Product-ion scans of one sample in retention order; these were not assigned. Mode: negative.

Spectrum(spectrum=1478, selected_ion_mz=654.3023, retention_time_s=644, ions={162.9827: 100, 112.9856: 76, 118.9929: 63, 312.2904: 63, 313.2979: 17, 126.9059: 9, 165.0136: 9, 171.1030: 9})

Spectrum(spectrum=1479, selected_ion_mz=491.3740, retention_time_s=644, ions={395.3940: 100})

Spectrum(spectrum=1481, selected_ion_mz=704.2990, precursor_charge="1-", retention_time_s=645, ions={642.5768: 100, 643.5768: 37, 641.5690: 23, 644.5759: 14, 126.9050: 7, 312.2532: 6, 256.2369: 6, 116.9285: 5, 643.5222: 5, 702.5510: 5})

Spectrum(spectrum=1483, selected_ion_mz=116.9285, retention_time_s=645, ions={116.9280: 100, 100.9262: 49})

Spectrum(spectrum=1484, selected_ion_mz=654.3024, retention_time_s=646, ions={162.9830: 100, 312.2918: 54, 118.9920: 39, 112.9853: 15, 312.2790: 9})

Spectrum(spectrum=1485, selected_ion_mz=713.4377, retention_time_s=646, ions={713.4395: 100, 417.1277: 5, 711.4282: 5, 669.6011: 5, 233.9204: 4, 649.3908: 4})

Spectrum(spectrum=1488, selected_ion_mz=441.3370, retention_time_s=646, ions={441.3398: 100, 365.1658: 54})

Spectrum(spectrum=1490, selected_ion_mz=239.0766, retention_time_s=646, ions={221.0678: 100})

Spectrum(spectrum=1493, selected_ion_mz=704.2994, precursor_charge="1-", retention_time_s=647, ions={642.5750: 100, 643.5710: 34, 644.5725: 15, 641.5712: 9, 312.2876: 8, 255.2326: 7, 645.5725: 5})

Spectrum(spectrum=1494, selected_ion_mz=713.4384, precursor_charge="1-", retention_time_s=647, ions={713.4374: 100, 363.1215: 6, 649.3907: 6, 126.9062: 5, 417.1281: 5, 650.3878: 5, 681.4122: 5, 669.5990: 3, 117.9271: 3, 311.0677: 3})

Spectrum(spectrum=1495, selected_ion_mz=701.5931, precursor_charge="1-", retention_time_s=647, ions={641.5730: 100, 642.5789: 59, 643.5720: 10, 255.2353: 6, 312.2862: 6})

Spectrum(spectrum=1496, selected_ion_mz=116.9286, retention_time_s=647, ions={116.9288: 100, 100.9256: 42})

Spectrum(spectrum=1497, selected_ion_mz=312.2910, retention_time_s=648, ions={311.2868: 100, 312.2833: 77, 311.2959: 65, 312.2990: 65})

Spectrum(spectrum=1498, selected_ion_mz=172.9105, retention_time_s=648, ions={154.9465: 100, 136.9374: 80})

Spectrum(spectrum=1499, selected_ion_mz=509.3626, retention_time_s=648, ions={363.1890: 100})

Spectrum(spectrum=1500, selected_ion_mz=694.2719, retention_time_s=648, ions={126.9042: 100, 365.2851: 51, 281.2487: 39})

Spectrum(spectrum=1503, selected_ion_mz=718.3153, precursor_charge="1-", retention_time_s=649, ions={312.2913: 100, 313.2935: 30, 578.2713: 5})

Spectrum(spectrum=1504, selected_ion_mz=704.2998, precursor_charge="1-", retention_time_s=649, ions={642.5750: 100, 643.5746: 57, 312.2892: 20, 641.5705: 16, 365.2869: 14, 644.5425: 12, 644.5798: 12})

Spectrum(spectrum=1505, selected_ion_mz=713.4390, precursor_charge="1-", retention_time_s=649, ions={713.4374: 100, 649.3835: 11, 126.9038: 6, 363.1130: 4, 325.0801: 3, 385.1080: 3, 417.1270: 3})

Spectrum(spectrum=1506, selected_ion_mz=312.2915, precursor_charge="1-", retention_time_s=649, ions={312.2946: 100, 264.2698: 42, 221.0640: 37})

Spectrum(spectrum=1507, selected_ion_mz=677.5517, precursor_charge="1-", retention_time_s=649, ions={126.9053: 100})

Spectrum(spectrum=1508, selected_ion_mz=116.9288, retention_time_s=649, ions={116.9285: 100, 100.9255: 47})

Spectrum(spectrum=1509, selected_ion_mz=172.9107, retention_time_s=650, ions={136.9375: 100, 154.9474: 88})

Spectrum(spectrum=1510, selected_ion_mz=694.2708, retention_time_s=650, ions={677.4520: 100, 333.2094: 88})

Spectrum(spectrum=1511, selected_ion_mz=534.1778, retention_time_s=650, ions={473.3856: 100, 126.9054: 48, 474.3877: 38, 475.3851: 10})

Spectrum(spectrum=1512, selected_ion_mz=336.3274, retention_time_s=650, ions={336.3277: 100, 336.2044: 3})

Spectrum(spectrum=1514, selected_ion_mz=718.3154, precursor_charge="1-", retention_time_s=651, ions={312.2913: 100, 313.2947: 20})

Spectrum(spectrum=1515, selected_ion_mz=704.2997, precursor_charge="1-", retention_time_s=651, ions={642.5773: 100, 643.5764: 34, 312.2916: 20, 641.5746: 15, 644.5769: 12, 365.2767: 8, 313.2948: 7, 312.2751: 5, 702.5464: 5, 312.3206: 4})

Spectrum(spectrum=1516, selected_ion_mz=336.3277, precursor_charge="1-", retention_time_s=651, ions={336.3271: 100})

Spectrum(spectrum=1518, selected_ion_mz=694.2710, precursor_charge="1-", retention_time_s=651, ions={282.2518: 100, 126.9048: 98, 365.2859: 91, 559.7208: 91, 330.2931: 84})

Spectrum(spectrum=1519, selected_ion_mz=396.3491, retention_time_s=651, ions={336.3311: 100})

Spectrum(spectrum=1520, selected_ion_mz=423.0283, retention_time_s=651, ions={365.2866: 100})

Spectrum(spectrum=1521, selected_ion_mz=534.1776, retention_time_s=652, ions={473.3853: 100, 474.3871: 36, 126.9050: 17, 475.3857: 11})

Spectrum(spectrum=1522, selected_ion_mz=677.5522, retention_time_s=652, ions={618.4847: 100, 546.7828: 82, 201.0779: 73})

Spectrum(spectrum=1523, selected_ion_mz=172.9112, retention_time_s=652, ions={154.9485: 100, 136.9387: 97})

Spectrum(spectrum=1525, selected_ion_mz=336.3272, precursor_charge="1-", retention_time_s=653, ions={336.3271: 100, 241.2176: 2})

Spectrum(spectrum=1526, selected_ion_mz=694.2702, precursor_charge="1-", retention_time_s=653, ions={126.9037: 100})

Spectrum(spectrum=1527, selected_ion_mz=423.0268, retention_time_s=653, ions={365.1650: 100, 365.2883: 90})

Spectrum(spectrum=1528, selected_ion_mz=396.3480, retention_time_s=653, ions={336.3270: 100})

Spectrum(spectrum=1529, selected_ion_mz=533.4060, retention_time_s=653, ions={473.3852: 100, 474.3866: 33, 475.3872: 9, 126.9054: 5, 533.3981: 4})

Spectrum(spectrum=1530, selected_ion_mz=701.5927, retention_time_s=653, ions={641.5724: 100, 642.5750: 48, 643.5798: 17, 312.2920: 13, 313.2945: 5})

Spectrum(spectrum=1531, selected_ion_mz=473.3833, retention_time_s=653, ions={473.3856: 100, 457.3541: 13, 387.2621: 5, 135.0322: 5})

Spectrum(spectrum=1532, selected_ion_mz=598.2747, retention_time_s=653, ions={533.3524: 100, 534.3550: 31, 535.3546: 16, 536.3469: 7, 162.1008: 5, 172.9558: 5})

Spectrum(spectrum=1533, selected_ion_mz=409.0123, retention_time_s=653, ions={407.2758: 100, 389.2552: 97, 129.0067: 78, 392.2565: 51})

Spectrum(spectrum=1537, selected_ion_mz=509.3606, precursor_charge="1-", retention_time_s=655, ions={433.2640: 100, 434.2726: 82})

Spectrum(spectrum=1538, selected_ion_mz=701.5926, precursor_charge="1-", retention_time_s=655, ions={641.5734: 100, 642.5764: 51, 643.5730: 18, 312.2927: 15, 126.9057: 4})

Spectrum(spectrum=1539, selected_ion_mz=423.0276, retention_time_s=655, ions={365.2834: 100, 264.1154: 38})

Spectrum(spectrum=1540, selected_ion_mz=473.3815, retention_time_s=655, ions={473.3857: 100, 219.0892: 17, 458.3470: 7, 387.2726: 6, 238.1011: 6, 457.3542: 6, 220.0913: 4})

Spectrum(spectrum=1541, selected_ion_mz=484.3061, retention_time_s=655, ions={312.2927: 100, 221.1524: 73})

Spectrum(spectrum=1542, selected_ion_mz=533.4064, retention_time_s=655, ions={473.3849: 100, 474.3881: 39, 475.3878: 6})

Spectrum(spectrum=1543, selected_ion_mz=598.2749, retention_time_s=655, ions={533.3510: 100, 534.3555: 61, 535.3520: 36, 536.3552: 11, 269.2090: 7})

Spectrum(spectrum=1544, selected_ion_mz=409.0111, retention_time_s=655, ions={389.2556: 100, 390.2580: 78, 365.2841: 44, 391.2541: 24})

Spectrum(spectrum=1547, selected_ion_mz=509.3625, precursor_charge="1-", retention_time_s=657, ions={363.1898: 100, 402.3472: 98, 174.5291: 95})

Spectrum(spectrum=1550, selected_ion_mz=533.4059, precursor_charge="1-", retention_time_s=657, ions={473.3851: 100, 474.3874: 35, 475.3857: 8})

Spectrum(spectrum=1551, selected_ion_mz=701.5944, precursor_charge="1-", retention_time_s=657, ions={641.5720: 100, 642.5764: 40, 643.5773: 13, 312.2914: 10})

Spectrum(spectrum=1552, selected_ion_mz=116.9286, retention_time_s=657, ions={116.9283: 100, 100.9259: 34})

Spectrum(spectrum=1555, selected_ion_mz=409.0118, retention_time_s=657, ions={389.2580: 100, 390.2610: 65, 407.2598: 42})

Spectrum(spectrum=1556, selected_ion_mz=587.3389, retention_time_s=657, ions={533.3506: 100, 255.2316: 51, 534.3550: 45, 112.9860: 34, 535.3461: 20, 280.2393: 18})

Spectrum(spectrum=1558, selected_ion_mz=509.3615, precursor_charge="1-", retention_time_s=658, ions={363.1859: 100})

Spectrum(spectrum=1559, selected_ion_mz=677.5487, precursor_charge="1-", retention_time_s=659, ions={618.4805: 100})

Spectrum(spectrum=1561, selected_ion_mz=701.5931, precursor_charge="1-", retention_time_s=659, ions={641.5723: 100, 642.5756: 57, 312.2908: 15, 643.5776: 12})

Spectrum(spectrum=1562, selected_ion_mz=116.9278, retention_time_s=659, ions={116.9284: 100, 100.9254: 46, 100.9335: 6})

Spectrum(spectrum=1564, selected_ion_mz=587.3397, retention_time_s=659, ions={533.3510: 100, 534.3597: 82, 256.2323: 35, 112.9870: 33, 255.2361: 23})

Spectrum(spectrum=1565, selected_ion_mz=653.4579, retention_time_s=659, ions={312.2893: 100, 281.2498: 25, 162.9812: 19, 188.6633: 18})

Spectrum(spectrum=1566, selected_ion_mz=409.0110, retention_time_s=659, ions={365.2867: 100, 389.2585: 87, 390.2589: 81, 312.2944: 62, 135.9466: 59})

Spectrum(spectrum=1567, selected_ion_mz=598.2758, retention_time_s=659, ions={533.3527: 100, 534.3529: 43, 535.3530: 20, 536.3531: 8, 282.9815: 7, 598.2735: 5, 534.2742: 5, 533.3978: 4})

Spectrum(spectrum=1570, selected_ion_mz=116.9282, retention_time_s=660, ions={116.9284: 100, 100.9266: 44})

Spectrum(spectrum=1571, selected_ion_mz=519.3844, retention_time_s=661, ions={473.3867: 100, 474.3888: 41, 460.3289: 11, 475.3776: 8})

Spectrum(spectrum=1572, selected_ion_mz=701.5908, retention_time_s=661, ions={641.5733: 100, 642.5762: 47, 312.2910: 14, 643.5715: 12})

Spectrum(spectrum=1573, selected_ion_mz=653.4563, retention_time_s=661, ions={312.2901: 100, 281.2492: 89, 162.9840: 65, 170.0903: 60, 352.2877: 58, 115.0200: 51})

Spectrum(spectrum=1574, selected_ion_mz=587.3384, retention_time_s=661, ions={533.3552: 100, 255.2348: 43, 534.3597: 43, 256.2380: 24, 535.3497: 19, 533.3093: 18})

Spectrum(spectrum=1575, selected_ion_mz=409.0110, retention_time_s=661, ions={389.2556: 100, 266.0718: 25, 407.2658: 25, 390.2504: 24})

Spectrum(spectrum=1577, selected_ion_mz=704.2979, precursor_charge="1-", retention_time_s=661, ions={642.5750: 100, 643.5742: 58, 312.2912: 54, 641.5727: 22, 313.2934: 13, 644.5712: 9, 518.4025: 7, 158.0362: 5, 314.2980: 5, 532.9615: 4})

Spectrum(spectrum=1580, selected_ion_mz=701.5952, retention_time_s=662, ions={641.5718: 100, 642.5748: 44, 643.5762: 16, 312.2889: 14})

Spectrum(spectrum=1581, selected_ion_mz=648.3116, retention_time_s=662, ions={604.0519: 100})

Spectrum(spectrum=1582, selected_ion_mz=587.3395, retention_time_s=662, ions={533.3499: 100, 112.9843: 50, 255.2331: 32, 534.3531: 32, 365.1661: 26, 116.9263: 18})

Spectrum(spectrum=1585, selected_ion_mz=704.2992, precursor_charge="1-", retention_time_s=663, ions={642.5757: 100, 312.2909: 74, 643.5779: 38, 641.5743: 25, 313.2946: 15, 644.5757: 14, 642.5386: 6})

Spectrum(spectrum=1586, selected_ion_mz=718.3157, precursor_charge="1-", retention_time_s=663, ions={312.2905: 100, 313.2938: 20})

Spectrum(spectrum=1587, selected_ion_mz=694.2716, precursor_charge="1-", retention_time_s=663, ions={677.4589: 100, 301.2178: 71, 218.8342: 67})

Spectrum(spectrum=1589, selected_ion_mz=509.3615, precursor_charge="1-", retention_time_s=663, ions={126.9049: 100})

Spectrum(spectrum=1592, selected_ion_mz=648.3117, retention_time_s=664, ions={100.0051: 100, 175.0358: 100, 257.1493: 96, 283.2590: 85})

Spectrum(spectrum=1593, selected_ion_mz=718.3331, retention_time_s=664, ions={312.2903: 100, 313.2940: 17})

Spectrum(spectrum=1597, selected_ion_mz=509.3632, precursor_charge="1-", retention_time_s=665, ions={433.2619: 100})

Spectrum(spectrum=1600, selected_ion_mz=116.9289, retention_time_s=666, ions={116.9286: 100, 100.9260: 70})

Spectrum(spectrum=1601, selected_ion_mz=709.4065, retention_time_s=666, ions={677.3773: 100, 678.3865: 51, 126.9059: 22, 679.3843: 15, 709.4160: 12, 302.2588: 10})

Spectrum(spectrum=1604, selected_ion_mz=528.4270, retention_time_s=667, ions={126.9008: 100, 391.2542: 98, 199.1720: 83})

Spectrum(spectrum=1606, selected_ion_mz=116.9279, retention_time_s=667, ions={116.9286: 100, 100.9261: 31})

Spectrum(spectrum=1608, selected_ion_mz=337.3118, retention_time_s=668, ions={337.3118: 100, 336.3205: 10})

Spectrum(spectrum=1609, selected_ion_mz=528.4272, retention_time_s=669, ions={199.1734: 100, 483.3148: 69})

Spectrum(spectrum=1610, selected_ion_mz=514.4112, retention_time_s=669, ions={199.1690: 100, 200.1729: 98})

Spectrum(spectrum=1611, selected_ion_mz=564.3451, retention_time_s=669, ions={564.3469: 100, 547.3231: 11, 249.1487: 10})

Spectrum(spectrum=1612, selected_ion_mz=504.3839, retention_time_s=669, ions={100.0033: 100, 212.1220: 98})

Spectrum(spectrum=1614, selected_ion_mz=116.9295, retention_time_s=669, ions={116.9290: 100, 100.9252: 54})

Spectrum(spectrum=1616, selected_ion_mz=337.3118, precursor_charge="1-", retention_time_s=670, ions={337.3113: 100})

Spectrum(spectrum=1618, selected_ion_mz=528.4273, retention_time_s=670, ions={126.9054: 100})

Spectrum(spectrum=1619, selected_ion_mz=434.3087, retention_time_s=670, ions={337.3078: 100, 338.3174: 38, 312.2949: 25})

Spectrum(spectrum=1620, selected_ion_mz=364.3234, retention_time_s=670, ions={305.1978: 100, 364.3245: 63, 289.1695: 12, 220.0863: 9})

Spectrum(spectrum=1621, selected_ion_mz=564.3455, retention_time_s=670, ions={564.3472: 100, 249.1511: 23, 112.9863: 19})

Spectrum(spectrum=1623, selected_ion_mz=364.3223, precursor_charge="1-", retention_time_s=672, ions={364.3231: 100, 305.1997: 33, 289.1670: 18, 258.1351: 9, 319.3008: 6})

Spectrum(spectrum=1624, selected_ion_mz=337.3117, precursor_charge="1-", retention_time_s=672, ions={337.3117: 100, 337.3369: 11})

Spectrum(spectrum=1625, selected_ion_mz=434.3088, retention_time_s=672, ions={337.3116: 100, 338.3110: 48, 337.3224: 42, 272.6890: 40})

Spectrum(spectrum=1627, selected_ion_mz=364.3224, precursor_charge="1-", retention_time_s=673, ions={364.3220: 100, 305.1964: 29, 306.1978: 9, 319.3050: 6, 149.1576: 5})

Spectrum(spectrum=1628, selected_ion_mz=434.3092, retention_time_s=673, ions={337.3136: 100})

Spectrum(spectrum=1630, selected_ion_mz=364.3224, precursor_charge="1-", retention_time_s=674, ions={364.3226: 100, 305.1972: 52, 319.3019: 6, 306.1982: 5})

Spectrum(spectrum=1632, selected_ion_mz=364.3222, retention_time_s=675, ions={364.3198: 100, 305.1965: 58, 289.1680: 20, 219.0878: 18, 319.2965: 11, 320.2930: 10, 269.2429: 9})

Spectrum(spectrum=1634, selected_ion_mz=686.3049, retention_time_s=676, ions={641.5716: 100, 312.2917: 21, 642.5794: 20, 132.9495: 11})

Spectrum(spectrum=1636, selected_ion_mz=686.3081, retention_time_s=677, ions={641.5696: 100, 642.5720: 85, 393.2425: 27})

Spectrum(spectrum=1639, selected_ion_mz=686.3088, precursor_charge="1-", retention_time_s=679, ions={641.5738: 100, 642.5760: 53, 255.2314: 25, 134.8937: 20})

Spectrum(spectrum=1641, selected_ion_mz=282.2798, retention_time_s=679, ions={240.1387: 100})

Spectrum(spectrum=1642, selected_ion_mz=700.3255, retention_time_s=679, ions={641.5721: 100, 642.5734: 30, 312.2903: 27, 255.2336: 26, 312.3035: 11, 313.2974: 7, 126.9065: 7})

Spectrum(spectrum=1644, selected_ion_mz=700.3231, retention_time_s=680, ions={641.5728: 100, 312.2903: 32, 642.5773: 29, 255.2337: 28, 264.9913: 12, 516.2891: 11, 535.3428: 7, 641.6279: 6})

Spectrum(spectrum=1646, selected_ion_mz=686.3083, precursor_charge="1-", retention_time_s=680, ions={641.5740: 100, 255.2304: 47, 312.2917: 44, 642.5756: 42, 134.8923: 27, 313.2943: 22, 126.9076: 21})

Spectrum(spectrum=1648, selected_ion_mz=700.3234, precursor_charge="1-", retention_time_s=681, ions={641.5766: 100, 312.2919: 85, 642.5742: 50, 255.2341: 33, 456.2662: 17, 313.2905: 15, 496.2828: 10, 264.9887: 10, 477.2785: 10, 516.2827: 9})

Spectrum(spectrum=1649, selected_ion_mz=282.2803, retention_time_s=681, ions={282.2814: 100, 237.0987: 97})

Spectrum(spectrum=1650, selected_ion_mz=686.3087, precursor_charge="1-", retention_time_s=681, ions={641.5748: 100, 642.5803: 65, 312.2913: 44, 516.2908: 30, 255.2349: 29, 134.8930: 18, 151.0005: 18, 456.2703: 18, 477.2768: 17})

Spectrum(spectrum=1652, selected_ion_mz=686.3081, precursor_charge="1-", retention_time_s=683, ions={641.5737: 100, 312.2879: 84, 255.2335: 69, 642.5809: 44})

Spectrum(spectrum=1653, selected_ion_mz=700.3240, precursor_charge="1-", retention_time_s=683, ions={641.5713: 100, 312.2927: 94, 255.2329: 44, 642.5748: 34, 476.2798: 16, 476.2653: 13, 313.2927: 13, 329.2381: 13, 256.2378: 10, 543.3665: 10})

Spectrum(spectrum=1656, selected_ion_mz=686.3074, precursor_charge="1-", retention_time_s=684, ions={312.2871: 100, 351.0330: 97, 641.5726: 70, 255.2364: 57, 642.5812: 41, 456.2678: 27, 216.9901: 26, 383.2453: 24})

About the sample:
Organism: Asparagopsis taxiformis
Instrument: Bruker timsTOF
Preparation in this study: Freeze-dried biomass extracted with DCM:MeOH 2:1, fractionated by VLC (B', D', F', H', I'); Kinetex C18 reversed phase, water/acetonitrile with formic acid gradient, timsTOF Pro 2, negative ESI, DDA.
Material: gametophyte thalli
Sampling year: 2021
Time: Winter
Sample: chromatography: Reversed phase; Phenomenex Kinetex C18 (50 x 2.1mm,1.7um)
Study: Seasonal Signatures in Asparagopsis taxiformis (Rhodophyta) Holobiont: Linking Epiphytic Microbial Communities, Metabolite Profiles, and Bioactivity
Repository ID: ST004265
